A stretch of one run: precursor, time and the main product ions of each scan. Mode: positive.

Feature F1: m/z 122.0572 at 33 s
# Ion m/z  Rel. Int.
80.985  9
90.946  6
94.063  4
98.994  5
99.068  8
106.034  8
110.026  7
122.058  100

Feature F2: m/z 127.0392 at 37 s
# Ion m/z  Rel. Int.
81.023  2
81.065  2
84.959  16
102.969  4
108.042  2
109.028  12
110.060  2
114.025  3
114.974  2
120.979  2
127.037  100

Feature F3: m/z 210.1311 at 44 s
# Ion m/z  Rel. Int.
105.030  77
133.083  53
136.034  73
137.026  57
146.049  80
150.060  70
153.056  73
158.968  53
162.009  100
164.992  90
186.016  63
186.957  83
202.039  77

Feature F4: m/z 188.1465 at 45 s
# Ion m/z  Rel. Int.
84.959  12
86.096  23
87.100  5
102.971  9
105.940  11
109.066  6
111.043  8
114.089  5
119.974  5
126.056  5
128.107  100
129.109  14
130.942  8
131.119  13
141.984  7
142.092  7
145.065  9
145.133  81
145.953  7
146.137  6
146.960  6
151.075  9
153.091  7
154.963  6
159.008  16
159.965  6
163.000  7
163.940  22
169.134  28
170.063  5
177.021  15
181.948  23
181.979  8
183.035  8
188.149  24

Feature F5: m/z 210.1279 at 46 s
# Ion m/z  Rel. Int.
133.103  68
134.999  54
136.052  78
143.036  95
145.046  68
152.067  54
157.976  100
167.037  62
169.881  62
176.983  92
177.059  78
181.122  43
199.066  70
201.009  57
207.144  54
210.124  84

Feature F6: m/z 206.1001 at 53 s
# Ion m/z  Rel. Int.
84.959  2
117.053  2
118.064  18
126.046  3
130.064  5
132.079  5
142.049  2
142.964  3
143.071  9
143.995  2
144.080  15
146.060  26
147.064  5
147.115  2
159.092  6
160.093  3
164.984  3
170.058  6
171.113  2
180.095  3
181.016  2
188.070  100
189.076  14
191.064  2
197.046  3
206.102  2

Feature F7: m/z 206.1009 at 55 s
# Ion m/z  Rel. Int.
86.962  1
105.033  2
115.057  2
116.066  1
117.059  3
118.065  9
130.065  2
132.080  9
133.080  1
142.067  2
143.075  2
144.080  12
145.082  1
146.059  23
147.063  3
158.085  1
159.031  2
159.090  3
160.078  3
165.113  1
170.061  1
174.037  2
182.961  1
188.070  100
189.073  12
190.078  2
197.015  1
197.036  1
202.975  1

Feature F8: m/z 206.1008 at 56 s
# Ion m/z  Rel. Int.
109.065  1
115.052  3
118.064  10
132.081  2
142.066  1
143.073  3
144.082  9
144.994  1
145.070  1
146.059  32
147.066  2
159.090  5
165.110  2
170.061  4
179.112  1
185.148  1
188.028  3
188.071  100
188.101  1
189.074  14
190.079  1
195.096  1
195.906  1
195.948  1
195.976  1
206.104  1

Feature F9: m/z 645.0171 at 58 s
# Ion m/z  Rel. Int.
157.049  55
212.880  79
214.973  92
220.031  95
320.961  42
325.104  58
327.325  58
328.921  42
345.929  42
346.806  47
358.025  50
368.856  60
369.046  45
466.909  42
480.984  100
490.741  68
492.885  71
522.076  55
524.454  76
543.757  58
574.512  47
596.902  45
597.086  55
641.993  58

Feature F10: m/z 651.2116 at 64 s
# Ion m/z  Rel. Int.
80.946  5
241.005  7
273.861  6
281.981  7
288.816  4
331.222  8
337.048  12
337.103  100
337.206  7
338.099  12
415.828  6
423.886  9
445.958  4
452.153  4
459.866  6
469.872  6
478.817  7
486.996  7
508.003  4
515.803  5
520.877  6
537.045  6
562.864  4
580.790  4
621.980  4
630.160  6
640.813  6

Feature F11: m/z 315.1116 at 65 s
# Ion m/z  Rel. Int.
81.068  3
91.049  3
101.060  3
105.032  14
148.930  3
149.059  100
150.063  13
171.117  3
173.135  3
181.041  2
195.067  3
209.031  3
248.081  4
251.988  3
268.938  3
291.889  4

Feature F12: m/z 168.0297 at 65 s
# Ion m/z  Rel. Int.
82.026  6
84.959  100
87.040  9
102.952  7
109.002  6
120.982  5
125.079  6
125.985  16
132.024  9
143.998  22
151.011  8
151.095  7

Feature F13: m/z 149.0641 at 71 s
# Ion m/z  Rel. Int.
78.999  24
99.042  48
105.032  100
113.995  22
126.991  24
130.006  29
139.039  27
146.028  31

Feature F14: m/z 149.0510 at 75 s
# Ion m/z  Rel. Int.
84.044  24
105.034  100
112.047  20
117.011  26
120.968  20
121.040  26
122.024  27
130.077  22
132.001  22
132.035  23

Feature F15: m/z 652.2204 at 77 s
# Ion m/z  Rel. Int.
142.952  7
244.910  5
263.081  5
284.978  9
302.965  7
331.954  9
337.045  5
337.104  100
339.110  8
363.436  10
367.151  5
397.248  8
402.856  5
411.921  5
447.021  7
458.389  6
464.811  6
492.499  7
495.889  6
532.865  5
556.953  8
557.753  7
565.576  7
572.719  5
593.025  6

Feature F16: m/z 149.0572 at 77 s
# Ion m/z  Rel. Int.
78.996  5
105.033  16
106.037  3
106.977  3
122.013  5
130.033  3
132.003  7
149.061  100

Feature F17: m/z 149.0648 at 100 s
# Ion m/z  Rel. Int.
104.007  56
105.032  100
106.039  36
128.073  29
131.977  27
132.008  48

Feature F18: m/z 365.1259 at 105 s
# Ion m/z  Rel. Int.
84.082  59
100.075  56
101.079  59
105.042  59
125.030  76
126.051  46
147.116  68
151.011  46
154.123  44
240.911  59
250.902  71
251.107  56
261.129  100
268.973  51
286.099  59
292.945  44
297.926  78
300.919  44
306.973  46
316.865  51
321.128  39
323.942  59
324.067  71
326.910  59
340.840  44
343.806  68
355.194  39
359.254  54

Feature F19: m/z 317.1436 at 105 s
# Ion m/z  Rel. Int.
77.037  6
84.960  7
98.978  6
105.032  19
106.038  7
147.039  7
149.037  7
149.059  100
150.061  27
156.939  8
177.012  7
191.982  5
195.070  8
208.973  6
213.166  7
242.949  8
259.945  10
271.089  5
274.045  8
278.977  5
282.905  6
293.072  10
293.989  7
299.112  7
307.382  5
317.144  15

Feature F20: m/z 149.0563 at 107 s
# Ion m/z  Rel. Int.
104.010  6
105.032  39
124.035  6
131.971  7
132.006  13
138.034  5
149.059  100

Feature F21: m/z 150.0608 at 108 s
# Ion m/z  Rel. Int.
85.964  29
88.014  52
88.073  29
104.006  20
105.069  29
125.958  27
131.024  20
131.975  26
132.002  54
133.042  29
150.063  100

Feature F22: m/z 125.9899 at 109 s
# Ion m/z  Rel. Int.
84.959  100
102.969  22
120.983  11

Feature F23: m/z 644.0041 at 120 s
# Ion m/z  Rel. Int.
138.074  3
164.929  3
183.114  2
197.010  4
222.954  4
247.038  2
282.083  2
296.209  3
331.961  2
342.057  2
383.916  4
407.021  4
417.045  2
417.087  3
423.373  2
429.097  2
437.199  2
469.040  4
487.508  3
489.671  3
492.087  5
495.904  2
501.453  2
527.870  2
545.027  2
552.086  4
570.457  3
576.221  2
602.025  5
603.078  2
614.955  2
623.038  2
625.261  3
640.995  11
641.493  6
644.009  100

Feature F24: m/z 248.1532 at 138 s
# Ion m/z  Rel. Int.
84.084  7
101.070  6
112.112  14
119.050  14
129.137  7
144.965  6
147.083  6
148.089  7
152.987  6
155.099  5
155.118  37
162.992  7
163.048  7
169.099  5
176.134  6
181.066  6
202.939  6
203.033  5
203.192  8
203.224  5
207.051  6
210.066  25
211.071  12
212.177  8
225.062  8
225.092  100
226.032  9
226.063  18
226.093  26
227.154  5
229.196  27
235.060  7
239.106  17
240.142  8
240.165  7
248.154  95

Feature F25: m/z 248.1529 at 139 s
# Ion m/z  Rel. Int.
84.078  7
84.961  4
91.053  6
110.097  4
112.110  18
113.072  8
115.104  11
118.084  9
119.050  10
120.055  7
129.139  14
155.120  33
156.119  5
163.040  4
172.144  5
179.080  4
181.067  4
182.072  6
194.081  5
195.084  3
205.017  5
207.080  5
210.067  5
211.071  7
211.111  3
212.176  4
214.059  4
215.026  4
222.095  3
225.092  100
226.094  24
227.149  14
229.200  47
240.094  3
240.150  4
248.154  82

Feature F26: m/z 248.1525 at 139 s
# Ion m/z  Rel. Int.
79.054  3
91.052  6
112.112  11
113.113  5
118.085  14
119.042  4
120.056  8
125.107  5
129.145  3
131.051  5
135.043  4
144.063  3
155.082  3
155.117  39
156.121  6
157.024  3
178.077  5
179.082  3
180.049  3
181.061  6
183.080  3
197.097  2
197.128  3
207.076  3
210.070  4
212.174  9
213.024  3
223.070  6
225.091  100
226.095  26
227.095  3
229.204  47
230.089  3
230.196  6
240.137  7
248.153  80

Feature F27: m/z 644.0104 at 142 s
# Ion m/z  Rel. Int.
184.040  7
206.917  5
241.091  7
325.972  7
329.976  7
333.164  6
337.113  6
352.871  5
386.996  5
394.948  7
394.971  9
436.275  8
438.487  6
454.938  5
459.976  6
477.171  7
478.263  5
480.241  5
495.288  17
498.310  5
502.860  7
506.019  7
509.959  6
529.888  6
530.137  9
539.626  9
551.894  6
554.159  6
568.374  5
571.610  6
578.970  9
613.313  5
627.206  5
641.007  14
644.014  100

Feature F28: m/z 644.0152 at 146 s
# Ion m/z  Rel. Int.
175.026  6
179.000  6
231.096  6
240.013  8
248.911  5
285.072  6
297.068  6
327.180  5
339.216  4
342.821  6
351.983  6
354.800  8
366.027  5
368.988  5
389.193  4
409.052  4
422.451  6
433.533  7
434.914  4
449.744  5
451.532  6
462.934  4
464.813  8
470.053  4
494.833  6
516.969  8
520.977  6
528.905  7
532.027  4
542.225  4
602.023  5
621.998  5
627.044  5
641.004  12
641.505  9
644.010  100

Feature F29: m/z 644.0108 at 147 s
# Ion m/z  Rel. Int.
174.006  10
182.998  7
211.060  9
216.100  5
248.980  6
269.836  7
269.949  6
270.061  10
287.016  9
292.990  5
308.126  8
317.966  5
332.825  6
337.187  8
338.858  5
347.003  6
349.092  6
367.138  5
371.458  6
374.911  7
387.954  5
414.223  6
427.251  8
467.476  7
495.189  7
502.115  5
502.910  6
519.062  10
538.993  6
554.966  5
560.666  5
563.064  10
602.023  5
622.242  7
623.030  6
644.010  100

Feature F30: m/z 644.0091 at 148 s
# Ion m/z  Rel. Int.
86.096  7
210.166  6
251.092  5
264.123  7
267.940  6
285.064  13
291.078  8
293.147  6
305.024  5
312.110  8
324.164  5
337.106  13
339.192  5
342.063  6
357.060  7
367.857  7
375.098  7
378.185  5
383.055  5
431.044  6
449.508  6
455.150  12
469.905  7
482.130  6
483.659  5
502.109  9
505.212  5
563.856  5
582.789  8
587.129  7
598.110  7
601.822  5
620.125  5
623.053  7
641.262  6
644.014  100

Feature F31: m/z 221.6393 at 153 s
# Ion m/z  Rel. Int.
81.068  2
102.085  3
107.049  100
108.053  9
118.040  3
119.031  3
119.049  4
121.067  12
122.068  4
131.003  4
134.002  4
147.046  10
149.060  3
159.011  2
159.972  3
165.060  3
174.085  4
180.961  3
182.958  2
198.968  5
199.873  4
204.043  3
206.116  30

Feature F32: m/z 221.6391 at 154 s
# Ion m/z  Rel. Int.
95.083  4
100.076  8
101.082  3
105.029  4
107.049  100
108.054  8
121.064  12
136.029  4
147.044  9
149.056  5
150.064  3
159.125  5
171.979  4
177.023  5
182.092  3
206.117  35
207.120  11
212.020  4
215.075  5
220.102  7

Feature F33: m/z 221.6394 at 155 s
# Ion m/z  Rel. Int.
84.088  8
100.076  6
105.072  6
107.049  100
108.051  16
120.081  3
121.067  3
122.066  4
124.074  4
125.989  5
128.984  6
161.015  4
165.023  4
172.150  5
176.999  3
177.035  3
181.902  4
190.064  4
191.117  4
195.979  4
198.966  4
199.070  6
203.077  3
206.071  4
206.119  47
207.122  13
215.014  4

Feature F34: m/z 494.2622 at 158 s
# Ion m/z  Rel. Int.
112.924  6
166.086  7
213.120  4
230.040  4
253.081  6
260.855  5
262.158  6
271.089  6
272.000  5
294.218  6
310.208  6
313.118  6
317.202  4
320.822  5
321.019  5
325.219  5
329.037  6
331.097  4
335.912  6
337.106  15
341.232  5
348.220  5
354.996  8
398.096  6
407.060  4
409.054  7
422.041  7
425.146  5
440.213  4
467.869  4
475.200  5
476.083  5
480.221  5
489.705  5
491.302  9
494.264  100

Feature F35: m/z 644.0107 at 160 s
# Ion m/z  Rel. Int.
159.112  6
168.095  10
197.014  6
201.023  6
235.011  6
258.926  8
262.080  9
286.177  8
299.100  10
303.111  6
310.901  7
337.059  10
337.106  9
352.864  7
358.098  7
358.227  7
382.815  8
386.960  6
411.337  8
416.923  8
423.974  9
439.977  9
456.981  6
464.493  8
473.034  9
474.489  9
481.969  6
491.556  6
503.125  7
523.926  10
524.554  9
548.119  7
625.715  6
641.001  9
641.341  6
644.009  100

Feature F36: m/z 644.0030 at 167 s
# Ion m/z  Rel. Int.
86.094  4
109.062  5
175.035  5
187.099  4
188.113  4
196.102  5
197.151  5
225.122  8
232.048  4
267.064  5
322.947  4
325.190  7
339.102  4
348.171  4
389.057  4
433.107  4
434.140  5
436.965  5
437.806  7
449.089  5
449.894  5
450.213  6
455.941  4
457.992  4
479.990  4
503.032  6
540.040  4
550.918  6
602.019  12
603.005  5
632.203  4
640.999  7
641.163  4
642.356  8
642.442  5
644.008  100

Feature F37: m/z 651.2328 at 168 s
# Ion m/z  Rel. Int.
116.070  5
117.076  5
130.059  7
169.095  5
183.113  5
266.050  7
303.127  5
310.100  5
329.095  9
336.835  5
337.107  100
338.106  18
339.116  6
341.048  5
365.140  6
373.050  7
387.025  5
393.138  10
410.880  8
414.947  6
416.948  6
429.034  5
438.182  5
454.992  5
456.516  6
459.066  7
491.242  6
500.916  6
508.504  5
530.921  6
539.996  5
564.703  6
569.267  5
570.845  5
586.079  6
622.018  6

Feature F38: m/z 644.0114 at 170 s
# Ion m/z  Rel. Int.
139.085  9
146.059  9
179.006  20
230.162  7
241.187  7
247.018  7
265.047  7
302.057  7
314.954  8
329.144  10
333.821  8
337.098  7
344.156  10
357.889  7
375.162  11
381.434  9
392.794  6
394.911  8
399.193  10
415.902  7
422.202  7
449.148  8
458.959  9
469.164  7
500.379  11
522.746  7
530.856  7
535.810  8
536.920  7
536.975  8
542.140  9
562.008  9
622.045  8
641.027  9
642.365  7
644.012  100

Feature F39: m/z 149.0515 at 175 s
# Ion m/z  Rel. Int.
105.031  71
106.016  40
106.034  29
106.963  55
121.056  47
122.020  100

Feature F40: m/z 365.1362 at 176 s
# Ion m/z  Rel. Int.
86.096  13
103.056  8
124.080  7
125.055  8
146.082  7
153.095  10
155.083  7
177.020  9
180.098  7
195.150  9
196.013  6
201.089  12
208.930  6
213.128  6
223.974  7
226.109  8
237.162  8
243.194  7
252.982  7
263.073  7
278.011  8
279.266  13
292.969  10
317.196  6
324.901  7
327.193  10
331.246  6
341.091  9
348.062  5
362.180  8
362.696  11
365.137  100

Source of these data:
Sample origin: Homo sapiens
Mass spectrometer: impact
Study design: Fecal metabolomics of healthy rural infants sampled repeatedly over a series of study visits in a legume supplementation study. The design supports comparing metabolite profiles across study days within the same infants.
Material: feces
Method: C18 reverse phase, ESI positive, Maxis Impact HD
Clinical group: healthy
Time: day 2
Extract: ethanol-water (9:1)
Data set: Malawi Legume Study
MassIVE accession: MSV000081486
